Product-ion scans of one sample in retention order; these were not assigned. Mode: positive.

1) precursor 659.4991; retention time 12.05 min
211.0961 42.4,
251.0586 26.7,
328.0831 30.1,
405.2534 46.6,
439.2050 87.3,
495.2657 100.0,
496.2704 29.6,
607.3925 48.3,
619.4698 46.2,
657.5615 30.5

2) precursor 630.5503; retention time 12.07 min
158.9646 12.3,
226.9512 17.7,
259.2066 6.3,
326.8845 6.6,
340.3522 6.9,
342.2716 6.3,
362.9287 20.8,
430.9130 7.8,
628.3774 6.6,
630.5424 100.0

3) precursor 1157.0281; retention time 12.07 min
226.9521 7.5,
362.9248 5.6,
494.5664 100.0,
495.5721 47.7,
496.5767 13.6,
685.4308 11.1,
686.4515 9.8,
864.4863 4.7,
887.8312 5.3,
1157.0259 8.9

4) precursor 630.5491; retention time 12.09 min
122.0962 8.4,
158.9625 20.3,
226.9531 29.7,
264.2778 7.7,
362.9241 39.9,
430.9147 28.6,
498.8932 9.8,
599.3685 7.4,
628.5308 13.4,
630.5438 100.0

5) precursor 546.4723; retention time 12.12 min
109.1033 40.2,
151.0750 37.6,
289.1316 38.5,
343.2291 36.7,
344.1257 41.9,
529.5229 41.9,
543.3379 40.2,
543.4740 100.0,
544.4818 85.5,
544.5365 95.8

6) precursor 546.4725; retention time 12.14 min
105.0687 6.4,
151.1605 9.4,
543.3913 7.4,
543.4705 18.5,
543.5196 9.9,
544.3901 10.2,
544.4882 14.6,
544.5438 23.6,
544.9533 6.0,
546.4650 100.0

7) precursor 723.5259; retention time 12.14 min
467.2910 2.8,
685.4348 100.0,
686.4374 47.5,
686.5283 3.8,
687.4382 5.9,
703.4403 2.4,
721.4814 4.9,
721.5953 2.7,
721.6299 2.6,
723.5168 16.3

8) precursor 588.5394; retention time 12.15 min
226.9550 48.0,
261.1065 50.0,
277.2521 50.0,
281.2492 66.7,
285.8345 61.8,
352.8978 44.1,
418.3146 53.9,
470.4336 46.1,
556.8514 48.0,
586.5022 100.0

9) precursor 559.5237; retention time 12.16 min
226.9512 10.9,
255.2259 8.5,
300.2697 6.6,
312.3283 6.8,
519.1415 7.0,
555.8896 7.3,
556.5353 7.4,
557.4542 7.2,
557.5303 11.4,
559.5155 100.0

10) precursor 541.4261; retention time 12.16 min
254.2863 16.1,
265.9531 9.5,
287.1966 12.4,
305.1453 8.8,
453.9367 8.6,
501.4459 8.4,
505.3257 12.2,
538.5942 13.0,
539.4839 9.7,
541.4202 100.0

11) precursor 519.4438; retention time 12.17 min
97.1001 20.8,
244.9219 22.6,
270.3127 39.2,
271.2832 17.9,
350.3380 19.6,
491.3975 17.9,
501.5083 20.0,
516.2614 20.8,
517.5012 20.0,
519.4376 100.0

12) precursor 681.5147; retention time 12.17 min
151.1289 45.3,
205.0529 35.0,
341.0572 37.2,
466.5323 46.7,
495.2647 51.1,
521.6023 42.4,
665.4587 40.1,
678.4844 57.0,
678.6088 35.0,
679.5330 100.0

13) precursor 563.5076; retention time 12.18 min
158.9650 5.2,
226.9519 12.3,
282.3160 3.2,
294.9383 4.3,
362.9264 8.6,
430.9128 3.9,
548.5423 3.7,
560.5142 6.5,
561.5029 3.0,
563.5006 100.0

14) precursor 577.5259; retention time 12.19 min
186.8890 10.2,
249.1073 11.5,
282.3138 14.4,
326.3120 10.6,
405.3703 10.0,
498.3133 10.2,
515.3575 10.0,
560.5215 15.5,
575.5143 26.4,
577.5186 100.0

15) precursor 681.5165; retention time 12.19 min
226.9523 51.9,
383.1314 35.7,
495.2622 43.3,
496.2656 33.3,
598.4089 25.7,
663.4630 54.8,
664.4656 31.4,
677.5739 36.7,
679.5452 37.1,
681.5076 100.0

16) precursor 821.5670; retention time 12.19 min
568.4943 13.1,
592.5565 11.3,
631.5289 12.1,
675.8343 13.5,
804.5630 13.1,
805.5397 11.5,
818.5957 15.6,
819.5524 31.8,
819.6415 13.3,
821.5549 100.0

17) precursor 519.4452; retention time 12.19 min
102.0711 58.0,
109.0993 62.3,
158.9624 56.6,
277.1796 59.4,
305.6706 73.9,
312.8386 78.3,
343.9082 56.6,
372.9618 58.0,
503.8154 58.0,
516.5164 100.0

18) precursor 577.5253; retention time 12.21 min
124.0148 67.5,
276.2725 66.2,
282.3181 63.7,
492.5608 68.7,
560.5430 100.0,
563.5684 94.9,
575.4119 77.5,
575.4546 85.0,
575.5053 90.0,
575.5399 72.5

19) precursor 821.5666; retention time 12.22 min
150.9846 11.5,
226.9524 24.4,
260.0018 11.3,
265.1328 11.7,
429.3455 12.7,
471.2562 16.2,
805.5515 17.2,
819.5799 29.0,
819.6610 21.8,
821.5638 100.0

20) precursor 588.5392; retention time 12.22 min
163.1118 35.7,
226.9554 38.1,
262.2434 35.7,
281.2551 55.6,
333.2152 38.9,
456.8239 35.7,
522.4643 64.3,
548.4212 35.7,
586.5093 73.0,
588.5345 100.0

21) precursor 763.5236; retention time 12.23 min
226.9492 3.5,
493.2559 3.4,
567.2946 2.6,
568.2997 3.8,
719.4825 3.2,
746.5011 3.1,
760.5762 2.5,
761.5738 3.3,
761.6285 4.1,
763.5147 100.0

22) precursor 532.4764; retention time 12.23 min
151.1411 2.8,
153.0876 2.6,
158.9620 3.0,
226.9499 10.0,
251.2730 2.9,
263.1303 3.3,
505.8991 2.6,
529.5486 2.8,
530.5261 30.1,
532.4691 100.0

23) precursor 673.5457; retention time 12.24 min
146.1174 11.6,
147.0969 7.4,
319.2682 7.1,
356.2974 7.6,
426.4261 8.7,
603.5561 12.1,
629.3757 10.1,
671.4811 9.3,
671.5817 11.1,
673.5358 100.0

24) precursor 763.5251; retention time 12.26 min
226.9538 40.5,
523.2678 31.6,
549.2814 37.8,
567.2935 100.0,
568.2932 41.8,
719.4904 98.4,
720.4953 39.2,
735.5174 59.6,
736.5250 61.9,
760.5738 46.7

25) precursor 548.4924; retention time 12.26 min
111.1206 2.5,
294.2878 2.2,
354.3757 2.3,
378.3674 3.8,
494.5161 2.3,
508.5455 2.5,
545.3524 3.9,
545.4549 4.3,
546.3705 2.8,
546.4618 100.0

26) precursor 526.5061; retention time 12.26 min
135.1167 39.8,
149.1293 32.1,
284.2542 34.3,
348.3241 41.8,
484.4835 33.7,
508.5011 31.7,
523.4660 35.7,
523.5995 100.0,
524.4781 77.9,
524.5999 31.9

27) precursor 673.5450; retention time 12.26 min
226.9530 31.4,
348.2169 29.6,
421.2990 27.9,
462.3472 100.0,
602.5496 33.7,
604.5332 28.5,
629.3724 54.6,
671.0754 33.7,
671.4865 44.2,
671.5529 36.6

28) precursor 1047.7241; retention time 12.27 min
239.2328 17.8,
522.5991 37.9,
523.4698 20.4,
546.4587 19.8,
548.4852 25.1,
549.4915 19.6,
1034.7001 18.2,
1043.7166 17.4,
1045.6765 27.1,
1047.7096 100.0

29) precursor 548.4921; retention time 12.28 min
545.4587 1.0,
546.4648 22.9,
546.5410 1.4,
548.4864 100.0

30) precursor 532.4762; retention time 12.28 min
158.9622 4.1,
190.9731 2.6,
226.9492 5.2,
302.2939 3.0,
341.8329 2.5,
367.0998 2.4,
500.4387 2.3,
529.3744 5.2,
530.5269 14.5,
532.4702 100.0

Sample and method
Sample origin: Cyanobacteria
Mass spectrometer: maXis
Preparation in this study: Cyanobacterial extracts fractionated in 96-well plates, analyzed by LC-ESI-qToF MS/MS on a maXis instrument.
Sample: method: LC-ESI-qToF MS/MS, maXis
Data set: Cyanobacteria
